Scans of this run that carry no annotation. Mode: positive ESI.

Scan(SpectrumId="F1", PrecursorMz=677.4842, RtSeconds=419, moz=np.array([215.143, 268.266, 313.036, 534.518, 536.507, 537.356, 537.489, 538.522, 539.529, 677.487]), abundance=np.array([7, 8, 6, 7, 9, 7, 27, 20, 11, 100]))

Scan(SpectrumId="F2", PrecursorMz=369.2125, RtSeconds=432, moz=np.array([97.103, 139.073, 171.034, 192.036, 194.206, 229.078, 251.099, 255.115, 269.090, 369.213]), abundance=np.array([8, 7, 7, 7, 7, 7, 7, 7, 8, 100]))

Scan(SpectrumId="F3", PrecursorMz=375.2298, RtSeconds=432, moz=np.array([121.067, 154.133, 179.014, 247.227, 262.159, 332.275, 339.228, 353.198, 373.216, 375.230]), abundance=np.array([25, 9, 9, 10, 10, 13, 9, 9, 12, 100]))

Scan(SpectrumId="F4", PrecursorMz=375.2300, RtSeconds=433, moz=np.array([121.066, 140.986, 167.002, 173.059, 233.085, 335.164, 337.168, 353.183, 373.164, 375.233]), abundance=np.array([17, 9, 8, 9, 10, 15, 10, 25, 10, 100]))

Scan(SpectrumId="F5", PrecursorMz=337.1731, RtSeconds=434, moz=np.array([95.087, 121.107, 140.986, 155.003, 157.003, 179.904, 189.006, 203.021, 215.022, 319.193]), abundance=np.array([45, 44, 87, 48, 50, 44, 100, 56, 45, 45]))

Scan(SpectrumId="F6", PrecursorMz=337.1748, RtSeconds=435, moz=np.array([151.002, 155.024, 174.960, 174.995, 191.005, 211.025, 266.099, 317.172, 335.227, 337.173]), abundance=np.array([49, 53, 55, 60, 100, 60, 72, 51, 47, 75]))

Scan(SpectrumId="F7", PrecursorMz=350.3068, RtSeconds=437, moz=np.array([99.118, 143.148, 149.135, 151.102, 207.020, 264.277, 287.130, 325.204, 344.214, 350.306]), abundance=np.array([5, 5, 6, 7, 5, 12, 7, 5, 7, 100]))

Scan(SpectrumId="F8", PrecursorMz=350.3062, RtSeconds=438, moz=np.array([82.946, 158.958, 184.075, 190.037, 217.082, 240.074, 256.262, 264.223, 291.199, 350.305]), abundance=np.array([3, 3, 6, 3, 3, 4, 4, 4, 4, 100]))

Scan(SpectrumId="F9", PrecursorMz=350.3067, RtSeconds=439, moz=np.array([135.000, 136.054, 142.939, 184.075, 237.923, 265.096, 269.125, 281.110, 344.807, 350.306]), abundance=np.array([8, 8, 7, 8, 8, 8, 8, 7, 8, 100]))

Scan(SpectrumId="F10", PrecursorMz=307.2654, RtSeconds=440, moz=np.array([81.072, 93.072, 95.088, 109.104, 123.119, 191.145, 209.153, 223.168, 271.239, 289.254]), abundance=np.array([100, 21, 54, 45, 35, 38, 20, 21, 22, 27]))

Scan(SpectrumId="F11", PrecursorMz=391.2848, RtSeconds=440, moz=np.array([170.980, 244.095, 297.259, 303.228, 326.220, 345.211, 346.179, 346.210, 363.220, 391.287]), abundance=np.array([6, 6, 4, 9, 5, 33, 5, 5, 11, 100]))

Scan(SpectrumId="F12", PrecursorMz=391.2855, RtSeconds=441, moz=np.array([156.073, 271.041, 293.124, 325.215, 345.213, 346.216, 363.228, 364.230, 371.145, 391.285]), abundance=np.array([5, 5, 5, 7, 26, 7, 12, 10, 5, 100]))

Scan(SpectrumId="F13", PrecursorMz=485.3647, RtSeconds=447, moz=np.array([111.082, 154.998, 162.113, 166.049, 313.276, 314.273, 334.099, 483.339, 483.387, 485.359]), abundance=np.array([9, 10, 12, 9, 100, 19, 9, 16, 9, 81]))

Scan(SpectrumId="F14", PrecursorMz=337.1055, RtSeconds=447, moz=np.array([84.077, 137.136, 163.151, 262.294, 283.146, 299.076, 303.311, 314.211, 331.221, 337.107]), abundance=np.array([5, 5, 4, 4, 4, 7, 8, 4, 10, 100]))

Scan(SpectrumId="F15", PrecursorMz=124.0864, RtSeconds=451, moz=np.array([123.092, 123.845, 124.088, 124.357]), abundance=np.array([20, 6, 100, 4]))

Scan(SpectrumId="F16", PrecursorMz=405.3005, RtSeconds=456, moz=np.array([101.074, 124.077, 266.067, 339.222, 340.234, 357.242, 360.327, 361.363, 403.285, 405.301]), abundance=np.array([5, 5, 4, 11, 7, 11, 12, 5, 5, 100]))

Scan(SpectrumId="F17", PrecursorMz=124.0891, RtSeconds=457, moz=np.array([79.053, 115.967, 116.974, 124.090]), abundance=np.array([4, 12, 4, 100]))

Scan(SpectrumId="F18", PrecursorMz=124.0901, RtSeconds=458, moz=np.array([84.059, 84.962, 116.975, 124.090]), abundance=np.array([7, 5, 12, 100]))

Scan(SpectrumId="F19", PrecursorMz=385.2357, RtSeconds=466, moz=np.array([119.088, 186.141, 216.921, 302.825, 319.820, 324.339, 338.339, 339.350, 366.861, 385.236]), abundance=np.array([7, 8, 6, 8, 7, 6, 6, 17, 6, 100]))

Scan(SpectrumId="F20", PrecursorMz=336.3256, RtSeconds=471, moz=np.array([97.063, 97.101, 109.100, 113.097, 135.119, 218.923, 254.262, 268.262, 319.297, 320.299]), abundance=np.array([97, 76, 79, 74, 82, 82, 97, 82, 100, 76]))

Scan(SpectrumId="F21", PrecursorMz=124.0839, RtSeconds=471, moz=np.array([83.062, 84.046, 124.087]), abundance=np.array([4, 3, 100]))

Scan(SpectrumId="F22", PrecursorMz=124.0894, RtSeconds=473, moz=np.array([114.978, 115.962, 124.089]), abundance=np.array([6, 3, 100]))

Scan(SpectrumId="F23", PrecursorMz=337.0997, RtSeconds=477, moz=np.array([80.950, 123.042, 137.132, 211.891, 301.291, 317.299, 319.293, 321.326, 326.909, 335.150]), abundance=np.array([74, 53, 66, 55, 68, 50, 79, 100, 79, 53]))

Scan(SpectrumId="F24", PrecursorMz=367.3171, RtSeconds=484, moz=np.array([128.987, 158.072, 184.887, 211.153, 245.223, 270.886, 329.662, 331.037, 365.139, 367.316]), abundance=np.array([10, 8, 10, 9, 8, 11, 10, 9, 22, 100]))

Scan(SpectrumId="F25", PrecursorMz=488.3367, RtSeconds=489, moz=np.array([90.983, 133.087, 154.005, 188.091, 239.149, 284.820, 300.883, 313.277, 428.364, 488.331]), abundance=np.array([10, 10, 8, 10, 13, 13, 11, 21, 14, 100]))

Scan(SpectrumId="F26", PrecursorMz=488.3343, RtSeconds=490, moz=np.array([82.945, 107.072, 195.034, 226.955, 393.245, 405.739, 420.733, 420.796, 430.179, 488.334]), abundance=np.array([6, 4, 5, 7, 5, 5, 6, 4, 5, 100]))

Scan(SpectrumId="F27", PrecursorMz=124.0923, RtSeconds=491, moz=np.array([83.060, 84.055, 116.978]), abundance=np.array([100, 100, 100]))

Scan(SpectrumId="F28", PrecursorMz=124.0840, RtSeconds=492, moz=np.array([115.964]), abundance=np.array([100]))

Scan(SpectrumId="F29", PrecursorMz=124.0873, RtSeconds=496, moz=np.array([115.966, 124.087]), abundance=np.array([2, 100]))

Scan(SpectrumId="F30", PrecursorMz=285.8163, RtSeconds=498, moz=np.array([80.953, 81.069, 93.071, 97.105, 251.965, 253.902, 257.887, 279.919, 284.174, 284.297]), abundance=np.array([9, 5, 7, 5, 5, 5, 5, 9, 9, 100]))

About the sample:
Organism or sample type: Homo sapiens
Instrument: impact
Method: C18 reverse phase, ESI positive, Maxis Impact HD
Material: feces
Clinical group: healthy
Time: day 2
Extract: ethanol-water (9:1)
Project: Malawi Legume Study
